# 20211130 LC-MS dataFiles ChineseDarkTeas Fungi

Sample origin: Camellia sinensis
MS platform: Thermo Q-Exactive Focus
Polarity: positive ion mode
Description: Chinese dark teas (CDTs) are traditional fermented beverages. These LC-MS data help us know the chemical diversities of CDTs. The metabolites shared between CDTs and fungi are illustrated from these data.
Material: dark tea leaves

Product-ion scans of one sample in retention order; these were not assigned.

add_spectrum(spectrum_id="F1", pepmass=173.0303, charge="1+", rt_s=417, peakList={80.9928: 66, 97.0078: 48, 99.0035: 296, 104.0086: 54, 122.0195: 778, 132.0038: 242, 150.0144: 1000})

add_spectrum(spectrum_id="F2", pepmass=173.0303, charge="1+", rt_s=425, peakList={80.9930: 46, 97.0079: 85, 99.0035: 299, 104.0085: 73, 122.0194: 775, 126.9987: 49, 132.0037: 228, 150.0144: 1000})

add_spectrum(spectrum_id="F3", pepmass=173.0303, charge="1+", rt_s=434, peakList={80.9928: 58, 97.0079: 58, 99.0035: 256, 104.0088: 78, 122.0195: 735, 132.0038: 197, 150.0145: 1000})

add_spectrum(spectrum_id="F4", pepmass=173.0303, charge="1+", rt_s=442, peakList={80.9928: 54, 97.0077: 67, 99.0034: 296, 104.0088: 71, 122.0195: 783, 132.0038: 238, 150.0144: 1000})

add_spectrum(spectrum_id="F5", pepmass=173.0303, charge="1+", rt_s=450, peakList={80.9928: 55, 97.0078: 63, 99.0035: 286, 104.0087: 56, 122.0195: 771, 132.0038: 235, 150.0145: 1000})

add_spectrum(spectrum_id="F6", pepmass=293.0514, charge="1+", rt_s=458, peakList={105.0337: 420, 247.0190: 244, 252.0243: 141, 270.0357: 1000})

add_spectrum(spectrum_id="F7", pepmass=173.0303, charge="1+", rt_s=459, peakList={80.9929: 50, 97.0078: 54, 99.0035: 276, 104.0085: 61, 122.0195: 715, 132.0038: 207, 150.0145: 1000})

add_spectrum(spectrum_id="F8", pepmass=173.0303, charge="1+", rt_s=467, peakList={80.9926: 52, 97.0079: 57, 99.0035: 272, 104.0088: 71, 122.0195: 715, 132.0038: 228, 150.0145: 1000})

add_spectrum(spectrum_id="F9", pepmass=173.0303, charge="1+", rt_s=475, peakList={80.9927: 66, 97.0077: 74, 99.0035: 309, 104.0085: 70, 122.0195: 841, 132.0038: 264, 150.0144: 1000})

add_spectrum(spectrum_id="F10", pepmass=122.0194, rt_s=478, peakList={56.9652: 225, 60.9868: 39, 70.0128: 102, 78.9972: 102, 79.0180: 423, 80.9930: 40, 88.0233: 112, 97.0078: 293, 99.0035: 132, 104.0088: 37, 122.0194: 1000})

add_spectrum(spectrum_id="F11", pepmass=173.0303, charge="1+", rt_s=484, peakList={80.9928: 45, 97.0079: 59, 99.0035: 274, 104.0086: 48, 122.0195: 684, 132.0038: 207, 150.0144: 1000})

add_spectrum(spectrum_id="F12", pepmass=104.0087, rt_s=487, peakList={58.0655: 129, 60.9580: 1000, 72.0093: 174, 78.9974: 54, 81.0145: 456, 90.0195: 147, 97.0078: 492, 99.0036: 84})
